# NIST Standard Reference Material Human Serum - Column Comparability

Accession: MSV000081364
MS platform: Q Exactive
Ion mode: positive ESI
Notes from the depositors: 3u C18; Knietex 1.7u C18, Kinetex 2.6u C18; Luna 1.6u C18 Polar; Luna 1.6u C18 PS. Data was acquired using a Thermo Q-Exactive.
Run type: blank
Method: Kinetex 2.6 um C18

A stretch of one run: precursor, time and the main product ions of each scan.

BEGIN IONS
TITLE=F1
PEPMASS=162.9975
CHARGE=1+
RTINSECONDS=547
140.982 26
140.030 93
139.982 999
135.008 28
116.966 428
113.964 22
102.970 52
98.955 44
84.960 177
80.945 159
END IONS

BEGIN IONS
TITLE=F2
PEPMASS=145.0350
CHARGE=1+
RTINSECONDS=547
138.991 21
135.008 30
122.019 930
121.966 669
120.981 136
118.967 25
103.956 61
102.970 231
97.008 82
84.960 999
62.929 127
56.965 46
END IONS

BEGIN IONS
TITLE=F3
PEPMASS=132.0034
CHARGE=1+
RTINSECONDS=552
125.961 88
122.019 999
121.966 22
113.964 590
108.958 100
107.951 49
99.003 483
98.007 45
97.008 173
90.948 437
90.903 74
89.940 46
89.002 23
88.004 56
86.096 294
72.937 958
71.930 66
62.929 24
END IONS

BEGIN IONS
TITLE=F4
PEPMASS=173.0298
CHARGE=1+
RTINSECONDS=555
167.972 30
150.014 999
149.961 61
149.940 327
148.977 215
144.982 31
132.004 205
131.930 99
130.966 142
125.961 36
122.019 595
107.951 36
99.003 48
93.123 21
90.903 106
89.940 39
84.960 104
72.045 27
END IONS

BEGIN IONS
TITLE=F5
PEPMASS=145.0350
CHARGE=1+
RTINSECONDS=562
135.008 25
122.019 979
121.966 722
120.981 170
118.967 30
116.972 20
103.955 59
102.970 270
97.008 78
84.960 999
62.929 125
56.965 36
END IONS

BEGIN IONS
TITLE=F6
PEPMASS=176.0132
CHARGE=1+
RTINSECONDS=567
176.013 157
166.030 46
158.003 209
153.956 127
151.938 57
146.961 343
135.946 87
128.950 246
125.961 42
125.002 999
114.971 35
106.992 480
97.007 227
55.935 76
END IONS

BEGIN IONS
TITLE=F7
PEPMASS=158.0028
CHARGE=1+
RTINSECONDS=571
153.956 68
146.961 122
135.945 87
130.977 21
129.978 28
128.951 162
125.961 52
125.002 999
114.971 41
112.966 28
111.968 56
107.950 29
106.992 344
97.008 437
90.948 42
88.968 35
78.997 65
72.937 36
55.935 164
END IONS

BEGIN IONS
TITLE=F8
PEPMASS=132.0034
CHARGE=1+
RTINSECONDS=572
125.961 102
122.019 999
121.966 22
113.964 576
108.958 139
107.950 54
99.003 482
97.008 211
90.948 417
90.903 58
89.002 24
88.004 83
86.096 364
72.937 895
71.930 51
END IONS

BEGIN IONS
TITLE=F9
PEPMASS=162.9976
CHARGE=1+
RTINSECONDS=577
140.982 51
140.030 66
139.982 999
138.986 23
135.008 28
120.981 53
119.975 23
117.979 31
116.966 433
115.970 22
102.970 34
98.956 56
84.960 262
80.945 130
END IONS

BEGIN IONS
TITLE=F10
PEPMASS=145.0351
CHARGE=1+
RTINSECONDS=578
135.008 26
122.019 999
121.966 625
120.981 132
118.967 28
103.955 54
102.970 270
97.008 95
85.963 26
84.960 990
62.929 133
56.965 38
END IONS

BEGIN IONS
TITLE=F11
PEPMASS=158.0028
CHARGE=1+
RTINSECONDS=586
153.956 86
148.019 27
146.961 174
135.945 94
130.977 23
129.979 26
128.951 213
125.961 58
125.002 999
114.972 47
112.967 41
111.968 53
107.950 39
106.992 389
97.008 444
90.948 50
88.968 40
78.997 57
73.945 22
72.937 44
55.935 202
END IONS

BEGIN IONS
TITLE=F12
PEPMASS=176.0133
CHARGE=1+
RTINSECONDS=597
176.012 115
151.938 182
148.086 87
146.961 118
128.951 347
125.961 98
125.002 999
106.992 334
97.007 303
68.002 69
59.025 64
END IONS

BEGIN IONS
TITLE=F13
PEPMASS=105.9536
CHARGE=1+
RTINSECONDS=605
64.955 61
64.928 999
61.055 37
END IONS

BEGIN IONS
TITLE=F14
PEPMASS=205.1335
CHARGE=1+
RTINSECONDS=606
205.134 999
189.988 49
172.080 44
165.063 50
163.098 67
160.844 56
154.991 75
146.962 66
131.974 442
113.964 830
67.053 41
55.036 36
END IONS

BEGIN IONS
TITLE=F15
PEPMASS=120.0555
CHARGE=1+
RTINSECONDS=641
120.056 999
118.192 43
58.844 34
END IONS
